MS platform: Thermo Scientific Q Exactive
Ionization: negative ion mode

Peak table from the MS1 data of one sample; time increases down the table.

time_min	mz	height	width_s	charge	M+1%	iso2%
11.30	184.997	1.1e6	4	-	-	-
11.30	222.047	8.1e5	35	-	-	-
11.30	134.895	7.2e5	24	-	-	-
11.30	245.223	3.3e5	2	-	-	-
11.30	140.964	2.0e5	2	-	-	-
11.31	100.031	7.4e5	33	-	-	-
11.31	185.174	3.5e5	11	-	-	-
11.31	211.073	2.5e5	29	-	-	-
11.31	363.099	1.8e5	7	-	-	-
11.31	76.039	1.8e5	30	-	-	-
11.31	194.964	1.8e5	8	-	-	-
11.31	122.045	4.9e5	30	-	-	-
11.31	73.020	3.9e5	32	-	-	-
11.31	189.077	2.9e5	8	-	-	-
11.32	101.061	4.2e5	3	-	-	-
11.32	205.051	3.1e5	40	-	-	-
11.32	92.062	2.6e5	2	-	-	-
11.33	90.019	1.4e6	35	-	-	-
11.33	187.080	1.2e6	32	-	-	-
11.33	173.045	4.5e5	8	-	-	-
11.33	126.905	4.1e5	4	-	-	-
11.33	104.035	3.7e5	33	-	-	-
11.33	119.017	7.8e5	5	-	-	-
11.33	231.082	4.2e5	32	-	-	-
11.33	125.900	3.6e5	2	-	-	-
11.33	220.951	2.7e5	2	-	-	-
11.33	373.164	2.5e5	26	-	-	-
11.33	247.950	2.2e5	2	-	-	-
11.34	267.079	1.0e6	40	-	-	-
11.34	156.027	5.0e5	44	-	-	-
11.34	250.076	4.9e5	47	-	-	-
11.34	249.069	2.2e5	41	-	-	-
11.35	117.038	7.2e5	20	-	-	-
11.35	431.181	4.4e5	25	-	-	-
11.35	148.044	2.2e5	3	-	-	-
11.36	75.009	9.4e5	8	-	-	-
11.36	91.031	6.8e5	3	-	-	-
11.36	125.900	4.0e5	2	-	-	-
11.36	158.939	2.4e5	31	-	-	-
11.36	87.027	2.3e5	31	-	-	-
11.36	140.964	2.0e5	1	-	-	-
11.37	179.056	7.8e5	33	-	-	-
11.38	148.052	4.1e5	27	-	-	-
11.38	242.052	2.1e5	46	-	-	-
11.38	245.219	5.1e5	13	-	-	-
11.38	101.061	4.5e5	1	-	-	-
11.38	185.171	3.5e5	9	-	-	-
11.38	221.157	2.9e5	13	-	-	-
11.38	248.196	2.5e5	13	-	-	-
11.39	207.058	3.1e5	46	-	-	-
11.40	126.905	4.1e5	2	-	-	-
11.41	119.017	7.1e5	3	-	-	-
11.41	377.147	4.2e5	32	-	-	-
11.41	453.163	3.0e5	31	-	-	-
11.42	140.964	2.2e5	10	-	-	-
11.42	184.996	1.1e6	11	-	-	-
11.42	239.077	3.7e5	35	1	13	-
11.42	232.083	3.1e5	6	-	-	-
11.42	191.020	3.0e5	52	-	-	-
11.44	183.070	6.1e5	32	-	-	-
11.44	101.024	4.6e5	6	-	-	-
11.44	99.009	4.2e5	12	-	-	-
11.44	223.056	3.1e5	9	-	-	-
11.44	174.038	2.2e5	39	-	-	-
11.44	231.099	2.4e5	8	-	-	-
11.45	565.229	1.1e6	32	-	-	-
11.45	185.158	9.3e5	3	-	-	-
11.45	212.093	5.2e5	9	-	-	-
11.45	92.063	2.2e5	10	-	-	-
11.45	373.126	2.1e5	33	-	-	-
11.45	378.141	1.0e6	33	-	-	-
11.45	125.900	5.1e5	9	-	-	-
11.45	148.044	2.1e5	5	-	-	-
11.46	564.229	4.2e5	33	-	-	-
11.46	381.150	2.9e5	33	-	-	-
11.47	141.072	1.9e5	12	-	-	-
11.47	256.083	1.9e5	8	-	-	-
11.48	87.009	5.4e5	8	-	-	-
11.48	184.999	5.6e5	9	-	-	-
11.49	244.978	4.6e5	9	-	-	-
11.49	220.951	2.8e5	9	-	-	-
11.49	247.950	2.4e5	9	-	-	-
11.49	92.007	2.3e5	9	-	-	-
11.49	116.980	1.9e5	8	-	-	-
11.49	148.052	3.9e5	8	-	-	-
11.49	288.109	2.9e5	7	1	16	-
11.49	289.050	2.0e5	42	-	-	-
11.50	117.060	2.0e5	8	-	-	-
11.50	221.160	2.5e5	4	-	-	-
11.51	275.114	4.8e5	14	-	-	-
11.51	126.905	4.4e5	3	-	-	-
11.51	103.040	2.8e5	39	-	-	-
11.51	148.044	1.9e5	3	-	-	-
11.53	119.017	7.6e5	5	-	-	-
11.57	119.017	7.7e5	2	-	-	-
11.57	106.041	3.2e5	1	-	-	-
11.58	304.061	1.2e6	16	-	-	-
11.58	114.056	2.7e5	21	-	-	-
11.58	103.040	2.4e5	8	-	-	-
11.60	245.219	2.4e5	4	-	-	-
11.61	248.196	1.8e5	4	-	-	-
11.62	184.998	4.4e5	3	-	-	-
11.62	140.965	2.0e5	3	-	-	-
11.62	244.978	2.0e5	3	-	-	-
11.64	205.072	5.7e5	12	-	-	-
11.66	115.077	5.8e5	118	-	-	-
11.66	138.020	1.4e6	9	-	-	-
11.66	94.030	1.2e6	9	1	6	-
11.66	174.041	2.0e5	9	-	-	-
11.66	148.044	1.8e5	49	-	-	-
11.67	140.963	2.3e5	11	-	-	-
11.67	156.030	2.2e5	8	-	-	-
11.68	233.103	2.2e5	8	1	12	-
11.70	141.072	2.1e5	4	-	-	-
11.70	179.038	8.1e5	42	-	-	-
11.71	103.040	2.1e5	3	-	-	-
11.72	664.118	2.4e5	8	-	-	-
11.72	140.965	2.2e5	3	-	-	-
11.74	126.905	5.3e5	50	-	-	-
11.76	308.099	2.0e5	28	-	-	-
11.76	141.070	2.4e5	18	-	-	-
11.78	104.007	3.3e5	14	-	-	-
11.80	261.098	2.0e5	11	-	-	-
11.81	140.965	2.1e5	7	-	-	-
11.84	784.151	4.9e5	11	1	34	9
11.84	232.083	2.7e5	8	-	-	-
11.85	391.572	2.0e5	9	2	39	-
11.88	189.041	4.1e5	23	1	10	-
11.89	114.936	7.5e5	25	-	-	-
11.90	288.109	2.4e5	7	1	13	-
11.94	136.892	1.5e6	2	-	-	-
11.94	98.967	6.5e5	2	-	-	-
11.94	135.895	5.3e5	2	-	-	-
11.94	116.973	3.6e5	49	-	-	-
11.94	92.928	3.1e5	1	-	-	-
11.94	132.900	2.4e5	1	-	-	-
11.94	119.947	2.2e5	2	-	-	-
11.94	137.892	1.8e5	1	-	-	-
11.95	114.936	7.9e5	4	-	-	-
11.95	141.071	2.2e5	5	-	-	-
12.01	140.964	2.2e5	5	-	-	-
12.03	106.041	4.2e5	2	-	-	-
12.04	296.942	4.0e5	29	-	-	-
12.04	152.002	2.5e5	28	-	-	-
12.04	141.071	2.3e5	6	-	-	-
12.09	140.963	2.3e5	5	-	-	-
12.10	205.072	6.3e5	13	1	10	-
12.10	141.069	2.2e5	4	-	-	-
12.11	664.118	3.9e5	8	1	26	-
12.16	181.010	4.5e5	56	-	-	-
12.20	141.069	2.1e5	4	-	-	-
12.22	177.041	3.2e5	24	1	9	-
12.22	296.952	6.9e5	18	-	-	-
12.23	320.093	1.5e6	15	1	11	1
12.23	179.038	8.0e5	66	-	-	-
12.23	347.103	3.3e5	15	-	-	-
12.23	298.948	3.3e5	18	-	-	-
12.25	141.071	2.2e5	12	-	-	-
12.27	100.986	2.3e5	77	-	-	-
12.30	136.892	1.5e6	1	-	-	-
12.30	132.868	8.2e5	1	-	-	-
12.30	135.895	5.7e5	1	-	-	-
12.30	92.928	3.0e5	2	-	-	-
12.30	136.863	2.4e5	1	-	-	-
12.30	132.900	2.2e5	1	-	-	-
12.30	223.050	1.9e5	2	-	-	-
12.31	140.964	2.2e5	10	-	-	-
12.34	119.017	9.3e5	72	-	-	-
12.34	112.937	2.8e5	9	-	-	-
12.35	106.041	3.3e5	2	-	-	-
12.35	141.070	2.2e5	5	-	-	-
12.35	133.062	2.1e5	6	-	-	-
12.38	262.093	2.7e5	9	1	14	-
12.38	235.954	2.6e5	58	-	-	-
12.40	193.035	1.5e6	29	-	-	-
12.43	127.897	7.7e5	38	-	-	-
12.43	141.071	2.2e5	8	-	-	-
12.43	133.064	2.2e5	5	-	-	-
12.49	132.966	2.3e5	14	-	-	-
12.51	141.070	2.2e5	5	-	-	-
12.53	140.965	2.0e5	14	-	-	-
12.56	203.029	1.9e5	18	-	-	-
12.57	133.063	2.5e5	6	-	-	-
12.58	140.963	2.2e5	8	-	-	-
12.60	126.905	4.2e5	19	-	-	-
12.62	74.025	6.8e5	8	-	-	-
12.63	164.039	1.5e6	16	-	-	-
12.63	306.252	2.6e5	3	-	-	-
12.64	118.010	3.7e5	6	-	-	-
12.65	202.033	2.0e5	18	-	-	-
12.66	114.936	1.1e6	15	-	-	-
12.66	120.055	2.0e5	24	-	-	-
12.66	306.244	2.5e5	3	-	-	-
12.67	200.054	8.8e5	28	1	8	-
12.67	88.040	4.3e5	20	-	-	-
12.67	119.054	1.2e6	27	-	-	-
12.68	72.009	3.7e5	29	-	-	-
12.68	133.064	3.2e5	6	-	-	-
12.68	140.965	2.2e5	7	-	-	-
12.70	74.025	7.3e5	5	-	-	-
